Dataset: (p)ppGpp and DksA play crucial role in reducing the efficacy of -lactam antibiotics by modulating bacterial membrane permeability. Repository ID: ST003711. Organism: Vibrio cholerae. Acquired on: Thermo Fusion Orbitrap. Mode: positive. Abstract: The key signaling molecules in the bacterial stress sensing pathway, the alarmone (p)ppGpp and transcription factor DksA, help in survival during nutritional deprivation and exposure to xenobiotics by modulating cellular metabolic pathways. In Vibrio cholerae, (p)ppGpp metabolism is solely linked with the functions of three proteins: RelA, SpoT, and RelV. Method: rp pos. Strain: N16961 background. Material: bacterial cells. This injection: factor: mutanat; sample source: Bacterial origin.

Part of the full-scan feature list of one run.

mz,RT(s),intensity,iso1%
288.225,217,5.2e3,-
404.214,217,5.1e3,-
373.081,217,4.8e3,-
236.209,217,3.7e3,-
125.043,217,3.7e3,-
80.948,217,3.6e3,-
104.071,217,2.7e3,-
453.214,219,1.7e4,-
139.018,219,1.6e4,-
141.091,219,1.3e4,-
680.110,219,9.1e3,-
237.185,219,5.5e3,-
117.055,219,4.1e3,-
201.112,219,3.4e3,-
102.128,219,3.1e3,-
304.150,220,1.3e4,-
455.407,220,8.8e3,-
259.227,220,6.8e3,-
302.135,220,6.0e3,-
86.060,220,5.7e3,-
302.172,220,4.0e3,-
172.141,220,3.9e3,-
465.128,220,3.6e3,-
293.288,220,3.4e3,-
239.162,222,3.8e4,14
180.136,222,1.8e4,-
130.965,222,1.6e4,-
280.994,222,6.2e3,-
203.164,222,5.8e3,-
116.107,222,5.0e3,-
118.050,222,4.7e3,-
251.201,222,3.0e3,-
314.092,224,2.5e4,-
234.097,224,2.0e4,-
318.166,224,1.1e4,-
184.058,224,7.0e3,-
140.032,224,7.0e3,-
421.322,224,5.9e3,-
282.279,224,5.5e3,-
205.988,224,4.7e3,-
83.049,224,4.4e3,-
238.079,224,3.7e3,-
376.260,224,3.5e3,-
231.018,226,3.3e4,-
276.155,226,1.4e4,-
111.044,226,9.7e3,-
361.245,226,5.3e3,-
256.079,226,5.0e3,-
216.171,226,4.8e3,-
100.112,226,4.5e3,-
526.641,228,3.6e4,-
304.187,228,1.1e4,-
256.160,228,4.0e3,-
297.229,229,2.7e4,-
148.976,229,2.5e4,-
317.182,229,1.0e4,-
323.099,229,7.5e3,-
149.118,229,6.0e3,-
394.347,229,4.2e3,-
252.189,229,4.0e3,-
158.126,229,3.2e3,-
347.193,231,1.1e4,-
469.099,231,4.7e3,-
203.107,231,3.8e3,-
290.171,233,2.7e4,-
329.157,233,2.5e4,-
402.162,233,1.9e4,-
382.281,233,1.3e4,-
303.166,233,6.5e3,-
131.070,233,5.4e3,-
313.274,233,5.0e3,-
565.321,235,3.3e4,-
361.208,235,3.3e4,-
219.134,235,2.4e4,-
314.146,235,2.2e4,-
153.054,236,3.5e4,-
357.188,236,1.3e4,-
307.044,238,4.2e4,-
378.081,238,2.6e4,-
320.182,238,1.0e4,-
183.101,238,8.7e3,-
666.283,240,3.4e4,-
322.055,240,2.3e4,-
260.161,240,1.8e4,-
387.122,240,1.3e4,-
180.102,240,4.0e3,-
205.122,240,3.7e3,-
327.130,242,2.4e4,-
77.060,242,7.3e3,-
357.067,242,5.7e3,-
391.109,243,1.8e4,-
880.190,243,1.1e4,-
461.188,243,1.0e4,-
276.119,243,8.9e3,-
605.676,243,8.8e3,-
284.267,243,6.9e3,-
281.248,243,4.7e3,-
159.102,243,4.7e3,-
285.243,243,4.4e3,-
229.180,243,3.6e3,-
403.128,245,4.1e4,-
448.117,245,4.0e4,-
121.008,245,2.6e4,-
173.078,245,2.3e4,-
151.097,245,9.3e3,-
203.016,245,8.7e3,-
171.102,245,7.2e3,-
199.133,245,5.1e3,-
86.105,245,3.9e3,-
373.081,245,2.9e3,-
189.123,247,1.4e4,-
468.102,247,8.5e3,-
227.938,247,5.3e3,-
299.295,247,5.0e3,-
210.113,247,4.4e3,-
392.288,247,3.5e3,-
195.123,249,3.4e4,-
127.050,249,1.3e4,-
302.172,249,8.9e3,-
118.050,249,4.8e3,-
76.039,249,4.4e3,-
334.161,251,3.2e4,-
246.206,251,3.1e4,-
318.166,251,2.8e4,-
148.976,251,2.2e4,-
488.649,251,1.9e4,-
405.125,251,9.1e3,-
455.407,251,8.1e3,-
165.139,251,7.1e3,-
222.113,251,6.8e3,-
80.948,251,5.4e3,-
198.037,251,5.4e3,-
243.232,251,5.1e3,-
203.107,251,4.4e3,-
237.185,251,3.7e3,-
517.178,252,1.4e4,-
331.198,252,9.0e3,-
248.967,252,7.1e3,-
235.246,252,6.2e3,-
140.032,252,6.0e3,-
100.112,252,5.5e3,-
215.201,252,4.9e3,-
256.160,252,4.7e3,-
236.209,252,4.4e3,-
165.164,252,4.3e3,-
282.279,252,4.2e3,-
277.249,252,3.8e3,-
332.280,252,3.7e3,-
464.082,254,4.1e4,-
375.224,254,3.4e4,-
270.181,254,1.9e4,-
351.041,254,1.1e4,-
404.127,254,1.1e4,-
163.148,254,6.4e3,-
476.235,254,6.2e3,-
486.063,254,5.0e3,-
149.997,254,4.4e3,-
159.969,254,4.3e3,-
100.039,254,3.8e3,-
117.102,254,3.8e3,-
793.274,256,3.4e4,42
590.670,256,1.7e4,-
120.981,256,1.3e4,-
444.067,256,1.2e4,-
378.102,256,1.0e4,-
354.214,256,8.9e3,-
183.102,256,8.8e3,-
151.148,256,6.2e3,-
252.189,256,3.9e3,-
345.213,258,4.0e4,-
244.111,258,2.4e4,-
227.064,258,1.4e4,-
375.188,258,1.3e4,-
376.172,258,1.0e4,-
163.061,258,8.6e3,-
205.082,258,5.7e3,-
136.105,258,5.2e3,-
205.012,258,5.1e3,-
224.078,258,4.9e3,-
195.138,258,4.7e3,-
100.084,258,4.6e3,-
616.652,259,3.8e4,54
808.357,259,3.6e4,-
404.682,259,3.3e4,-
630.652,259,3.1e4,-
627.643,259,2.4e4,-
624.134,259,1.9e4,105
208.133,259,1.4e4,-
418.230,259,1.4e4,-
638.634,259,1.1e4,-
181.987,259,1.1e4,-
442.301,259,5.2e3,-
226.159,259,4.7e3,-
128.107,259,4.1e3,-
405.198,261,2.8e4,-
609.658,261,2.6e4,-
357.250,261,1.2e4,-
455.620,261,1.2e4,-
641.643,261,1.2e4,-
192.138,261,7.7e3,-
586.690,261,7.5e3,-
299.126,261,4.7e3,-
341.267,261,4.0e3,-
138.055,263,2.3e4,-
144.066,263,1.5e4,-
502.665,263,1.3e4,-
597.179,263,4.9e3,-
215.139,265,3.3e4,-
538.184,265,2.5e4,-
376.646,265,1.0e4,-
126.055,265,4.7e3,-
187.097,265,4.7e3,-
116.107,265,4.4e3,-
117.989,265,4.4e3,-
586.188,267,1.3e4,-
348.177,268,4.1e4,15
149.060,268,1.9e4,-
141.091,268,8.2e3,-
389.203,268,7.2e3,-
227.064,268,5.5e3,-
421.322,268,4.9e3,-
285.279,268,4.1e3,-
100.076,270,1.4e4,-
183.101,270,7.2e3,-
72.081,270,4.8e3,-
166.985,270,4.5e3,-
617.325,272,2.9e4,-
403.230,272,2.6e4,-
446.225,272,1.7e4,-
400.165,272,1.4e4,-
120.981,272,1.1e4,-
235.246,272,5.2e3,-
449.122,272,4.6e3,-
598.167,272,4.0e3,-
768.123,274,2.1e4,-
127.050,274,2.0e4,-
212.053,274,1.2e4,-
359.229,274,9.6e3,-
419.214,274,8.7e3,-
790.104,274,7.0e3,-
185.006,274,4.3e3,-
260.160,275,3.7e4,-
359.198,275,1.7e4,-
311.687,275,1.5e4,-
922.316,275,1.1e4,-
150.006,275,4.5e3,-
227.938,275,4.2e3,-
105.003,275,3.8e3,-
347.193,277,2.3e4,-
302.172,277,1.2e4,-
361.208,277,7.6e3,-
331.284,277,6.4e3,-
193.029,277,4.4e3,-
547.165,279,3.0e4,-
345.213,279,1.9e4,-
479.243,279,1.8e4,-
317.182,279,1.5e4,-
290.171,279,1.5e4,-
385.695,279,1.4e4,-
343.198,279,1.0e4,-
385.256,279,9.0e3,-
390.187,279,7.8e3,-
393.083,279,7.6e3,-
386.186,279,6.9e3,-
110.105,279,6.4e3,-
417.234,281,3.8e4,-
485.359,281,3.3e4,-
431.086,281,4.2e3,-
282.279,281,3.7e3,-
545.236,282,4.3e4,-
141.091,282,1.2e4,-
298.082,282,8.9e3,-
223.169,282,5.7e3,-
174.128,282,5.0e3,-
520.139,282,4.6e3,-
362.138,284,2.9e4,-
173.029,284,6.1e3,-
175.112,284,4.1e3,-
537.099,286,3.1e4,-
504.267,286,1.9e4,-
316.187,286,1.7e4,-
403.219,286,1.6e4,-
243.134,286,9.0e3,-
281.248,286,4.1e3,-
177.007,286,3.8e3,-
548.090,288,1.0e4,-
563.555,288,9.5e3,-
400.147,288,7.6e3,-
348.682,290,1.7e4,-
320.182,290,1.5e4,-
537.601,290,9.5e3,-
115.039,290,7.1e3,-
283.127,290,6.8e3,-
213.149,290,4.9e3,-
257.136,290,4.3e3,-
430.089,290,4.0e3,-
318.166,291,3.4e4,-
250.103,291,2.7e4,-
215.066,291,2.5e4,-
187.071,291,1.7e4,-
271.033,291,1.5e4,-
449.256,291,1.5e4,-
145.050,291,6.3e3,-
305.190,291,5.7e3,-
252.189,291,3.8e3,-
141.066,291,3.4e3,-
334.197,293,3.1e4,-
274.176,293,1.9e4,-
223.206,293,1.3e4,-
286.176,293,1.1e4,-
280.994,293,9.6e3,-
183.102,293,9.3e3,-
171.102,293,7.5e3,-
169.086,293,5.9e3,-
449.122,293,5.8e3,-
278.135,293,4.6e3,-
163.039,293,4.6e3,-
159.065,293,4.5e3,-
217.105,295,2.7e4,-
167.013,295,2.7e4,-
195.123,295,1.6e4,-
477.219,295,1.4e4,-
212.121,295,1.3e4,-
120.981,295,1.1e4,-
348.159,295,5.6e3,-
165.127,295,5.3e3,-
464.131,295,4.1e3,-
732.259,297,3.0e4,-
359.229,297,1.5e4,-
123.044,297,1.3e4,-
295.090,297,5.4e3,-
155.070,297,4.9e3,-
163.148,297,4.4e3,-
222.112,297,4.4e3,-
367.872,298,2.9e4,-
374.204,298,2.2e4,-
565.812,298,9.1e3,-
390.112,298,8.0e3,-
546.241,300,3.5e4,-
422.222,300,1.5e4,-
233.059,300,1.3e4,-
517.298,300,7.9e3,-
224.067,300,4.4e3,-
594.158,300,3.8e3,-
173.154,300,3.7e3,-
318.166,302,4.2e4,-
376.682,302,3.9e4,-
300.192,302,3.6e4,18
304.187,302,2.9e4,-
664.172,302,2.8e4,-
93.070,302,6.9e3,-
282.279,302,4.9e3,-
173.081,302,4.0e3,-
456.046,304,3.6e4,-
293.171,304,1.5e4,-
385.742,304,9.9e3,-
456.548,304,7.9e3,-
265.253,304,5.3e3,-
332.280,304,4.5e3,-
316.187,306,2.2e4,-
441.729,306,1.0e4,-
185.042,306,5.2e3,-
281.051,306,5.0e3,-
128.107,306,4.7e3,-
356.070,306,4.5e3,-
143.082,306,3.3e3,-
581.759,307,1.5e4,65
344.182,307,7.7e3,-
389.203,307,7.5e3,-
227.164,307,6.1e3,-
256.160,307,4.7e3,-
118.094,307,4.5e3,-
72.081,307,3.1e3,-
763.274,309,3.3e4,-
447.245,309,1.4e4,-
325.103,309,6.0e3,-
195.123,309,5.4e3,-
115.039,309,4.6e3,-
341.266,309,3.9e3,-
379.132,311,3.5e4,-
391.234,311,7.2e3,-
173.539,311,5.8e3,-
332.218,313,3.6e4,-
517.262,313,1.7e4,-
141.091,313,1.3e4,-
359.265,313,1.1e4,-
171.102,313,7.0e3,-
416.251,313,6.9e3,-
161.096,313,4.4e3,-
387.272,314,7.2e3,-
203.128,314,4.1e3,-
524.259,316,3.9e4,-
360.202,316,3.7e4,-
433.229,316,3.0e4,-
366.127,316,2.9e4,-
316.685,316,2.1e4,-
785.832,316,1.5e4,-
732.249,316,1.2e4,-
643.802,316,1.2e4,-
377.604,316,6.7e3,-
